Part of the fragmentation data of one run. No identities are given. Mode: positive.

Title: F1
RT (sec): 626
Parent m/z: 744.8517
	174.9420 <44>
	199.1007 <44>
	226.9520 <72>
	227.9655 <40>
	286.9987 <39>
	333.9644 <52>
	415.9149 <47>
	430.9094 <76>
	447.9088 <43>
	471.9289 <41>
	472.9001 <100>
	540.8212 <42>
	540.9153 <41>
	697.5294 <42>

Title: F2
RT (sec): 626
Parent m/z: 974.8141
	107.9697 <29>
	129.9866 <30>
	226.9492 <79>
	362.9238 <54>
	372.9546 <37>
	404.9042 <33>
	430.9117 <51>
	432.9251 <31>
	498.9297 <43>
	566.8867 <100>
	578.4666 <33>
	634.8674 <54>
	702.8635 <41>
	702.8925 <61>

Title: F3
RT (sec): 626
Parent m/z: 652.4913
	107.9697 <16>
	135.0056 <15>
	158.9640 <49>
	200.9542 <29>
	226.9522 <58>
	242.9308 <15>
	243.9403 <56>
	270.9810 <17>
	282.3297 <20>
	283.2651 <18>
	314.3120 <15>
	584.5013 <100>
	585.4995 <24>
	611.2915 <17>

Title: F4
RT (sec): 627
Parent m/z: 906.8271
	158.9612 <35>
	226.9529 <96>
	294.9373 <47>
	326.0591 <31>
	362.9319 <71>
	426.8347 <31>
	430.9152 <100>
	498.9046 <86>
	566.9045 <49>
	634.5015 <28>
	634.8661 <29>
	694.7778 <29>
	732.7109 <31>
	735.2558 <27>

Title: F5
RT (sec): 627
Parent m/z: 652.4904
	132.9829 <28>
	158.9616 <28>
	179.1071 <30>
	226.9520 <100>
	243.9400 <29>
	265.9593 <27>
	285.1440 <36>
	311.0006 <55>
	404.9163 <27>
	480.8030 <36>
	584.5032 <46>
	585.5049 <59>
	586.5112 <49>
	601.7194 <26>

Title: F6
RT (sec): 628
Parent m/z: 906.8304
	150.1291 <35>
	200.9499 <19>
	226.9520 <84>
	326.0742 <20>
	362.9296 <51>
	430.9160 <62>
	484.8700 <18>
	498.9045 <100>
	540.3029 <23>
	566.8843 <19>
	634.8812 <28>
	685.4299 <19>
	749.7458 <19>
	904.6423 <20>

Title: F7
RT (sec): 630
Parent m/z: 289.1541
	109.9891 <43>
	150.9923 <24>
	162.0583 <34>
	163.0174 <35>
	175.0592 <100>
	176.0704 <44>
	194.9829 <48>
	213.8634 <25>
	270.1430 <50>
	271.1383 <43>
	273.1509 <43>
	275.1544 <28>
	276.1489 <42>

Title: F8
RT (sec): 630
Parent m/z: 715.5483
	151.1317 <18>
	158.9641 <20>
	200.9540 <29>
	226.9524 <32>
	239.9658 <20>
	304.1353 <17>
	305.1809 <21>
	308.9053 <18>
	398.8807 <30>
	470.8282 <17>
	536.5555 <19>
	647.5626 <100>
	648.5677 <67>
	649.5571 <26>

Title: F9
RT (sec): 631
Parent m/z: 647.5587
	140.1432 <18>
	200.9566 <18>
	226.9506 <72>
	239.9616 <29>
	264.2839 <18>
	282.3213 <30>
	310.9322 <23>
	310.9795 <19>
	340.3470 <18>
	341.3500 <18>
	388.2044 <21>
	403.3159 <20>
	603.3608 <22>
	647.5550 <100>

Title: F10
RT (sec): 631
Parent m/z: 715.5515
	135.0079 <20>
	158.9676 <29>
	209.0795 <19>
	226.9519 <33>
	240.9120 <21>
	378.9169 <27>
	408.8866 <19>
	427.1719 <19>
	447.9102 <19>
	466.8658 <27>
	576.5043 <22>
	647.5656 <100>
	648.5608 <78>
	650.8073 <20>

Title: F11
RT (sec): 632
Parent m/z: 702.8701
	150.1279 <6>
	158.9663 <15>
	186.0774 <5>
	226.9532 <100>
	228.9645 <5>
	249.1047 <4>
	294.9383 <7>
	298.0299 <5>
	362.9304 <35>
	376.9006 <5>
	430.9204 <10>
	431.8533 <5>
	503.2896 <5>
	682.8064 <5>

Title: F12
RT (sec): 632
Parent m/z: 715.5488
	158.9624 <15>
	200.9559 <15>
	226.9535 <21>
	243.9411 <11>
	263.1172 <11>
	270.9778 <11>
	311.9419 <11>
	375.9701 <11>
	506.8782 <12>
	556.9676 <10>
	576.5057 <10>
	647.5588 <100>
	648.5657 <44>
	649.5659 <18>

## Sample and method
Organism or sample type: Homo sapiens
Instrument: maXis
Preparation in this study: Mucus samples analysed by UPLC-MS/MS on a maXis QTOF instrument.
Material: sinus mucus
Data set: CF sinusitis samples
Tags: cystic fibrosis, sinusitis, sputum
